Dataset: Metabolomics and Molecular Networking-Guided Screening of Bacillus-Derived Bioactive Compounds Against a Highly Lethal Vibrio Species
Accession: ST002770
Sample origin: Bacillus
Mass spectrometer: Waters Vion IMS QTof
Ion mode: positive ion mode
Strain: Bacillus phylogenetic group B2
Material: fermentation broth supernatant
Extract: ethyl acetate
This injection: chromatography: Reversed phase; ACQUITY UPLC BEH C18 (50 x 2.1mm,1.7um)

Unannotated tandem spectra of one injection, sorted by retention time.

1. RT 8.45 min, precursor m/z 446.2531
Intense, over 30%: [359.2403]

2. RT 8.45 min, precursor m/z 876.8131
Intense, over 30%: [741.4725, 754.4865, 807.5481, 826.5619, 876.8131]
Moderate, 10 to 30%: [696.3742, 825.5568, 835.5455, 854.5562]
Faint, up to 10%: [400.2854, 680.3999, 740.4643, 790.4670, 861.5196, 862.5217]

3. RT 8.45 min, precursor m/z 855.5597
Intense, over 30%: [186.1496, 381.2752, 428.2827, 741.4725, 754.4865, 807.5481, 826.5619]
Moderate, 10 to 30%: [315.2005, 328.2121, 409.2699, 499.3386, 595.4138, 696.3742, 825.5568, 835.5455]
Faint, up to 10%: [401.2901, 509.3211, 513.3533]

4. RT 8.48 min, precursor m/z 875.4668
Intense, over 30%: [640.4166, 740.4694, 807.5481]
Moderate, 10 to 30%: [702.3900]
Faint, up to 10%: [427.2700, 467.3468, 529.3384, 622.4067, 736.4762, 789.4622]

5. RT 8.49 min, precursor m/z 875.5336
Intense, over 30%: [640.4166, 740.4694]
Moderate, 10 to 30%: [702.3900]
Faint, up to 10%: [427.2700, 467.3468, 622.4067, 736.4762, 789.4622]

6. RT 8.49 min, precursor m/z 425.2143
Intense, over 30%: [425.2146]

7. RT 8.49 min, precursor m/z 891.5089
Intense, over 30%: [314.1966, 427.2807, 541.3481, 594.4110, 640.4166, 740.4694]
Moderate, 10 to 30%: [499.3386, 528.3356, 595.4138, 702.3900, 875.9877, 876.3705, 877.5399]
Faint, up to 10%: [196.1338, 296.1866, 315.2005, 875.3556, 877.9949]

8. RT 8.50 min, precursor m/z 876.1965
Intense, over 30%: [640.4166, 740.4694, 808.5516, 826.5622]
Moderate, 10 to 30%: [702.3900]
Faint, up to 10%: [427.2700, 467.3468, 622.4067, 736.4762, 789.4622, 836.5459, 855.5628]

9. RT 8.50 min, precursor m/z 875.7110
Intense, over 30%: [640.4166, 740.4694, 808.5516, 826.5622]
Moderate, 10 to 30%: [702.3900, 741.4719, 875.7112]
Faint, up to 10%: [427.2700, 467.3468, 622.4067, 736.4762, 743.4800, 789.4622, 825.4941, 828.5686, 836.5459, 855.5628]

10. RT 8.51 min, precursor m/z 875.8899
Intense, over 30%: [640.4166, 712.4752, 740.4694, 808.5516, 826.5622]
Moderate, 10 to 30%: [702.3900, 741.4719]
Faint, up to 10%: [427.2700, 467.3468, 622.4067, 680.3959, 736.4762, 741.4318, 743.4800, 825.4941, 828.5686, 836.5459, 855.5628]

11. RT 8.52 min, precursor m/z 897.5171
Intense, over 30%: [640.4166, 712.4752, 740.4694, 808.5516, 826.5622, 875.4474, 876.1964, 876.5327, 891.5086]
Moderate, 10 to 30%: [702.3900, 741.4719, 754.4849, 875.7112, 876.3705]
Faint, up to 10%: [409.2696, 875.3858, 877.3647, 877.9949]

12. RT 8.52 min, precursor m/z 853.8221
Intense, over 30%: [314.1966, 399.2854, 612.4215]
Moderate, 10 to 30%: [427.2807, 640.4166, 712.4752, 741.4719, 808.5516, 826.5622]
Faint, up to 10%: [186.1494, 196.1345, 381.2747, 409.2696, 509.3216, 702.3900, 754.4849, 789.4632, 828.5686]

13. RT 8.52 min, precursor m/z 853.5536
Intense, over 30%: [314.1966, 399.2854, 612.4215]
Moderate, 10 to 30%: [427.2807, 640.4166, 712.4752, 741.4719, 808.5516, 826.5622]
Faint, up to 10%: [186.1494, 196.1345, 381.2747, 409.2696, 499.3381, 509.3216, 754.4849, 789.4632, 828.5686]

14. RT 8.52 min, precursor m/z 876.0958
Intense, over 30%: [808.5516, 826.5622, 876.0962]

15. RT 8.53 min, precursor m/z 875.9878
Intense, over 30%: [808.5516, 826.5622, 875.9881]

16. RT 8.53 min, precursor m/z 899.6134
Intense, over 30%: [875.5365]
Faint, up to 10%: [612.4215, 875.8068]

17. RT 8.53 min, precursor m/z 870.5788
Intense, over 30%: [314.1966, 399.2854, 527.3324, 612.4215]
Moderate, 10 to 30%: [427.2807, 712.4752, 741.4719, 808.5516, 826.5622]
Faint, up to 10%: [186.1494, 381.2747, 409.2696, 499.3381, 509.3216, 754.4849, 789.4632, 803.4781, 828.5686]

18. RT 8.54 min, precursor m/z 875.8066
Intense, over 30%: [826.5622, 875.8068]

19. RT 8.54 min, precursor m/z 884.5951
Intense, over 30%: [875.5365]
Faint, up to 10%: [399.2854, 612.4215, 825.5588, 875.8068]

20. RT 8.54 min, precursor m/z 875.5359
Intense, over 30%: [875.5365]
Faint, up to 10%: [825.5588, 826.5622]

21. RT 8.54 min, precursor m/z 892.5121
Intense, over 30%: [875.5365]
Faint, up to 10%: [399.2854, 612.4215, 825.5588, 875.8068]

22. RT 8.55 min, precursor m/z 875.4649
Intense, over 30%: [807.5476, 825.5588]

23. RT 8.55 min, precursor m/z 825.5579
Intense, over 30%: [399.2854, 527.3324, 612.4215, 825.5588]
Moderate, 10 to 30%: [594.4109, 740.4688, 807.5476]
Faint, up to 10%: [186.1494, 381.2747, 409.2696, 499.3381, 509.3216, 513.3549, 542.3519, 726.4940, 754.4849, 789.4632, 803.4781]

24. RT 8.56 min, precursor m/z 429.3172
Intense, over 30%: [385.2928, 429.3192]

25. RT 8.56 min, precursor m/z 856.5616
Intense, over 30%: [399.2854, 527.3324, 612.4215, 825.5588]
Moderate, 10 to 30%: [427.2805, 594.4109, 740.4688, 807.5476]
Faint, up to 10%: [186.1494, 499.3381, 509.3216, 513.3549, 542.3519, 726.4940, 754.4849, 803.4781, 835.5449, 854.5566]

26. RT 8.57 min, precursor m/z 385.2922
Intense, over 30%: [385.2928]
Faint, up to 10%: [341.2661]

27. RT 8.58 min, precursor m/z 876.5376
Intense, over 30%: [740.4688, 807.5476, 825.5588, 826.5623]
Faint, up to 10%: [296.1858, 612.4184, 622.4055, 835.5449]

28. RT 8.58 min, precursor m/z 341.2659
Intense, over 30%: [341.2661]

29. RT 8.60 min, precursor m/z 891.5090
Intense, over 30%: [876.5395]
Faint, up to 10%: [314.1961, 541.3483, 613.4248, 712.4743, 826.5623, 875.4627, 875.8073, 878.5445, 891.5098]

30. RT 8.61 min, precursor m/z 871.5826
Intense, over 30%: [314.1961, 541.3483, 613.4248, 712.4743, 826.5623]
Moderate, 10 to 30%: [186.1491, 214.1445, 328.2123, 381.2749, 702.3922, 741.4724]
Faint, up to 10%: [196.1338, 499.3384, 509.3219, 528.3359, 612.4003, 642.4223, 736.4735]
